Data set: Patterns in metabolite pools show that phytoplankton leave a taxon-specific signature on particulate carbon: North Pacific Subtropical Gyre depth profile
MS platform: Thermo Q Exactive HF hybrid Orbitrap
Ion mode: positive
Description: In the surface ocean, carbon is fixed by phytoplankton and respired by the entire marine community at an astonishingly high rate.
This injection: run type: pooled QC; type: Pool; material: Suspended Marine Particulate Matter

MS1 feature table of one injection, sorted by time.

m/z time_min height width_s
297.628 8.09 6.4e4 3
331.191 8.09 5.9e4 3
313.180 8.09 4.0e4 3
369.206 8.09 3.6e4 3
455.205 8.09 2.7e4 3
415.212 8.09 2.6e4 4
285.101 8.09 2.2e4 2
434.218 8.09 2.2e4 3
249.185 8.10 5.6e4 3
311.186 8.10 3.9e4 3
419.207 8.10 2.2e4 4
127.039 8.10 1.5e5 3
141.047 8.10 7.6e4 3
113.024 8.10 3.1e4 3
111.044 8.10 3.0e4 3
111.021 8.11 2.0e5 10
145.035 8.11 1.5e5 420
156.991 8.11 9.0e4 4
158.986 8.11 3.7e4 492
267.196 8.12 5.6e4 4
347.149 8.12 3.5e4 3
141.984 8.12 2.5e4 4
188.564 8.13 5.3e4 34
295.227 8.14 2.5e4 6
156.991 8.15 8.8e4 7
424.327 8.15 3.2e4 5
216.095 8.17 3.5e4 6
199.170 8.17 3.4e4 4
181.159 8.17 2.4e4 3
331.248 8.19 2.5e4 3
271.060 8.19 2.7e4 3
141.984 8.21 2.4e4 3
156.984 8.21 6.0e4 379
347.186 8.22 7.0e4 3
293.211 8.22 3.4e4 2
225.196 8.23 3.4e5 20
277.107 8.23 9.2e4 3
620.265 8.23 4.4e4 3
417.228 8.23 3.5e4 3
260.555 8.25 3.9e4 3
479.077 8.25 2.5e4 3
226.200 8.26 4.7e4 19
267.196 8.26 4.0e4 3
111.021 8.27 1.9e5 5
281.118 8.27 5.8e4 3
156.991 8.28 8.6e4 13
405.228 8.28 2.7e4 3
433.223 8.29 4.5e4 7
183.140 8.30 5.0e4 44
277.180 8.30 3.4e4 3
216.096 8.30 3.2e4 5
141.984 8.30 2.3e4 4
223.163 8.33 5.7e4 33
183.136 8.34 2.3e4 31
111.021 8.36 1.9e5 3
216.095 8.36 3.5e4 9
233.154 8.38 3.4e4 3
141.984 8.38 2.3e4 5
111.021 8.39 1.8e5 2
344.259 8.39 2.6e4 3
197.020 8.39 2.3e4 11
315.159 8.42 2.6e5 3
415.233 8.42 3.9e4 3
217.122 8.42 3.7e4 3
297.149 8.42 2.9e4 3
235.133 8.42 2.6e4 4
250.178 8.42 4.4e4 8
238.597 8.42 3.1e4 3
367.212 8.42 3.0e4 4
228.196 8.43 2.7e5 9
293.211 8.43 2.2e4 3
349.201 8.44 3.7e4 13
273.254 8.44 2.3e4 9
156.991 8.48 8.1e4 5
316.249 8.49 5.3e4 3
415.212 8.50 3.7e4 3
155.988 8.50 2.3e4 360
216.096 8.51 4.0e4 10
188.564 8.52 5.9e4 30
351.217 8.52 3.5e4 5
172.170 8.52 1.0e5 3
276.015 8.52 4.3e4 6
269.211 8.52 4.1e4 8
528.375 8.52 3.0e4 5
141.984 8.52 2.4e4 8
440.286 8.54 5.6e4 5
111.021 8.56 1.8e5 6
375.217 8.56 1.4e5 3
91.030 8.56 5.5e4 12
98.014 8.56 3.9e4 277
240.196 8.56 2.6e4 3
217.122 8.56 1.7e5 2
191.107 8.56 5.3e4 3
199.112 8.56 4.8e4 3
189.128 8.56 4.4e4 4
349.195 8.56 4.2e4 4
171.117 8.56 3.3e4 3
99.014 8.56 2.3e4 7
199.170 8.57 6.6e4 4
111.117 8.57 4.0e4 5
